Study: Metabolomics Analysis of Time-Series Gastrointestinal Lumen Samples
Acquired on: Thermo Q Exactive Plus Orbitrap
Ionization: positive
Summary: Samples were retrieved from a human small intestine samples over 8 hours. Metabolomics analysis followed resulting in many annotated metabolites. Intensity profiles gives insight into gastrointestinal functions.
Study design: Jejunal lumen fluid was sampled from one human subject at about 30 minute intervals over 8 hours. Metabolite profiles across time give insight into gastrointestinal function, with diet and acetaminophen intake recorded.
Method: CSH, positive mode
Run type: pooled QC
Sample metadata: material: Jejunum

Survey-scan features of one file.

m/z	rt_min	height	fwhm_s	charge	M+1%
459.3039	3.76	8.3e5	2	1	27
439.4638	3.76	4.8e5	4	1	39
425.4482	3.76	4.8e5	4	1	41
376.2990	3.76	4.5e5	3	-	-
320.2574	3.76	3.4e5	9	-	-
396.3966	3.76	3.3e5	3	-	-
214.1095	3.76	3.0e5	43	-	-
672.5082	3.76	2.1e5	2	-	-
355.3696	3.76	2.0e5	3	-	-
167.0347	3.76	2.0e5	4	-	-
551.4266	3.76	1.9e5	2	-	-
411.4326	3.76	1.7e5	3	-	-
391.2146	3.76	1.5e5	2	-	-
236.1686	3.77	7.3e5	4	-	-
214.1473	3.77	6.3e5	16	-	-
350.2556	3.77	3.1e5	5	-	-
755.5636	3.77	2.0e5	2	-	-
359.3283	3.77	1.7e5	7	-	-
391.3158	3.77	1.6e5	12	-	-
121.0289	3.77	1.4e5	6	-	-
158.9647	3.77	3.9e5	17	-	-
702.2161	3.77	2.5e5	3	1	64
241.1744	3.77	2.3e5	12	-	-
318.2417	3.77	2.0e5	4	-	-
369.3857	3.77	1.4e5	4	-	-
216.9236	3.78	4.7e5	49	-	-
343.3333	3.78	2.9e5	7	-	-
341.3178	3.79	2.5e5	6	-	-
301.1957	3.79	1.9e5	7	-	-
750.6042	3.79	1.6e5	3	1	37
214.1199	3.79	1.5e5	3	-	-
214.0645	3.79	1.4e5	6	-	-
442.4271	3.80	6.8e5	3	1	26
419.3510	3.80	3.3e5	3	-	-
449.3392	3.80	3.3e5	10	-	-
196.1807	3.80	1.7e5	5	-	-
139.1235	3.81	7.1e5	27	-	-
781.5791	3.82	1.0e6	3	1	52
435.3234	3.82	7.8e5	10	-	-
764.5524	3.82	6.7e5	3	1	52
214.0349	3.82	6.0e5	6	-	-
786.5349	3.82	3.3e5	2	1	44
808.5162	3.82	3.0e5	2	1	44
214.0678	3.83	2.1e5	11	-	-
464.2844	3.83	2.0e5	3	-	-
214.1503	3.83	5.4e5	3	-	-
746.5416	3.83	2.0e5	3	1	24
757.5526	3.83	1.8e5	2	1	73
852.4766	3.83	1.5e5	3	1	31
762.5076	3.84	6.3e5	6	1	54
784.4900	3.84	5.3e5	6	1	46
337.2748	3.84	3.2e5	3	-	-
214.1130	3.84	1.7e5	6	-	-
992.7442	3.85	3.2e5	4	1	52
430.2450	3.85	1.6e5	6	-	-
803.5470	3.86	2.9e5	7	1	71
585.4148	3.86	6.9e5	3	1	28
747.5907	3.86	2.9e5	3	1	64
997.6996	3.86	2.8e5	4	1	60
377.3043	3.86	1.4e5	2	-	-
603.4672	3.88	2.1e5	2	1	38
502.3463	3.89	3.9e5	2	1	35
589.4517	3.89	2.3e5	2	-	-
710.5384	3.89	2.1e5	5	1	52
383.3675	3.89	1.4e5	2	-	-
306.2804	3.89	4.4e5	3	-	-
722.5151	3.89	2.3e5	3	-	-
265.2538	3.89	1.7e5	3	-	-
464.4328	3.89	1.7e5	2	-	-
167.0347	3.89	1.4e5	4	-	-
196.1807	3.90	1.6e5	10	-	-
314.3064	3.91	2.2e5	3	-	-
506.4226	3.92	5.9e5	13	-	-
210.0591	3.92	1.5e5	7	-	-
140.0687	3.92	1.4e5	3	-	-
460.3653	3.93	4.4e5	3	1	36
597.4151	3.93	2.8e5	3	-	-
488.3966	3.93	2.0e5	3	-	-
753.5806	3.93	1.4e5	2	-	-
520.4384	3.94	3.7e5	13	-	-
488.8744	3.94	1.4e5	11	-	-
214.0361	3.95	4.5e5	2	-	-
294.9402	3.95	2.1e5	29	-	-
442.3028	3.96	3.2e5	11	-	-
278.8945	3.96	2.0e5	29	-	-
472.9040	3.96	2.2e5	15	-	-
507.4260	3.96	1.7e5	13	-	-
457.2735	3.96	1.6e5	6	-	-
196.1830	3.96	1.6e5	2	-	-
398.8992	3.96	1.5e5	9	-	-
252.0467	3.96	1.5e5	8	-	-
214.1452	3.97	4.7e5	3	-	-
420.8867	3.97	2.7e5	29	-	-
661.4681	3.97	1.8e5	3	1	44
831.5781	3.97	1.6e5	4	-	-
534.8747	3.97	1.5e5	10	-	-
429.2419	3.98	6.9e5	9	1	27
466.8870	3.98	1.7e5	11	-	-
214.9575	3.99	1.8e5	8	-	-
213.2285	4.00	1.8e5	12	-	-
937.5841	4.00	1.6e5	2	1	57
214.0646	4.00	1.4e5	7	-	-
214.1489	4.01	7.0e5	15	-	-
214.0334	4.03	6.8e5	15	-	-
962.6759	4.03	4.2e5	3	1	67
214.1130	4.03	1.8e5	12	-	-
159.0116	4.06	8.3e5	70	-	-
729.5805	4.06	6.8e5	3	1	45
736.5538	4.06	2.4e5	4	1	59
224.2016	4.06	2.1e5	92	-	-
615.4048	4.07	3.7e5	4	1	62
488.4484	4.07	2.2e5	3	-	-
460.4165	4.07	2.2e5	3	1	20
414.3018	4.07	1.9e5	2	-	-
196.1808	4.07	1.6e5	4	-	-
686.5380	4.07	1.5e5	3	-	-
594.4752	4.08	1.0e6	3	1	44
1175.8737	4.08	8.3e5	3	1	78
667.4186	4.08	7.5e5	3	1	48
475.4641	4.09	7.5e5	3	1	24
433.4168	4.09	5.5e5	3	1	29
489.4797	4.09	4.3e5	3	1	37
989.7100	4.09	2.9e5	4	1	44
188.0549	4.09	2.8e5	72	-	-
714.5690	4.09	2.3e5	2	-	-
140.0687	4.09	1.6e5	4	-	-
716.5684	4.10	3.5e5	3	1	38
796.5268	4.10	1.9e5	3	-	-
738.5520	4.10	1.5e5	3	-	-
217.1057	4.10	1.5e5	17	-	-
196.1599	4.10	1.6e5	34	-	-
481.3787	4.11	1.7e5	3	-	-
196.1805	4.11	1.7e5	3	-	-
346.8824	4.12	1.4e5	5	-	-
135.1021	4.13	5.1e5	24	-	-
356.9108	4.13	2.9e5	33	-	-
258.1509	4.13	1.4e5	5	-	-
608.4677	4.14	1.5e5	3	-	-
225.2102	4.15	1.8e5	22	-	-
424.8984	4.15	1.8e5	14	-	-
517.3464	4.16	3.5e5	3	1	48
562.4047	4.16	3.3e5	3	1	44
618.4677	4.16	3.3e5	3	1	41
604.4517	4.16	3.6e5	3	1	43
742.5415	4.17	8.9e5	7	1	45
738.5079	4.17	4.8e5	4	1	54
729.5809	4.17	4.7e5	3	1	44
760.4902	4.17	4.4e5	4	1	35
734.5353	4.17	3.3e5	3	1	37
306.2805	4.17	3.2e5	3	1	32
764.5227	4.17	2.1e5	7	1	67
694.5430	4.18	2.1e5	2	1	57
756.5183	4.18	2.0e5	3	1	25
698.5149	4.18	1.5e5	3	-	-
214.0360	4.19	6.0e5	6	-	-
214.0714	4.19	3.1e5	30	-	-
196.1809	4.19	1.6e5	10	-	-
178.1234	4.20	1.4e5	19	-	-
776.2355	4.21	1.5e5	5	1	67
159.0273	4.21	1.4e5	19	-	-
675.5467	4.22	2.5e5	4	1	52
252.0468	4.24	1.7e5	7	-	-
786.5053	4.24	1.6e5	5	-	-
220.9352	4.26	2.6e5	34	-	-
608.8791	4.26	1.6e5	6	-	-
214.1466	4.26	6.3e5	5	-	-
601.4463	4.26	2.9e5	3	1	33
352.8990	4.26	2.6e5	8	-	-
142.9968	4.27	2.7e5	37	-	-
712.5535	4.27	2.6e5	3	1	44
198.1790	4.28	1.5e5	5	-	-
540.8917	4.29	2.3e5	9	-	-
804.5518	4.29	1.8e5	5	1	26
196.1622	4.29	1.5e5	34	-	-
340.3590	4.30	2.6e5	3	-	-
488.8746	4.30	1.4e5	12	-	-
214.0681	4.31	1.6e5	4	-	-
869.6520	4.32	5.4e5	5	-	-
366.3744	4.32	8.0e5	4	1	26
142.0043	4.32	3.2e5	3	-	-
678.5095	4.32	1.9e5	3	-	-
605.3193	4.32	1.4e5	4	-	-
236.1685	4.33	2.5e5	8	-	-
341.3178	4.33	1.9e5	31	-	-
196.1807	4.33	1.7e5	5	-	-
411.4326	4.33	1.5e5	3	-	-
139.1235	4.34	7.3e5	13	-	-
530.4799	4.34	7.1e5	3	1	29
615.3479	4.34	5.0e5	4	1	33
537.3319	4.34	4.4e5	4	1	44
870.6550	4.34	3.6e5	5	-	-
609.3312	4.34	2.6e5	3	-	-
494.4131	4.34	2.4e5	12	-	-
488.4327	4.34	2.3e5	2	-	-
516.4642	4.34	1.7e5	2	-	-
683.3356	4.34	1.7e5	3	-	-
677.3185	4.34	1.5e5	2	-	-
422.3281	4.34	1.4e5	8	-	-
751.3236	4.35	2.5e5	4	-	-
710.4934	4.35	1.8e5	3	1	61
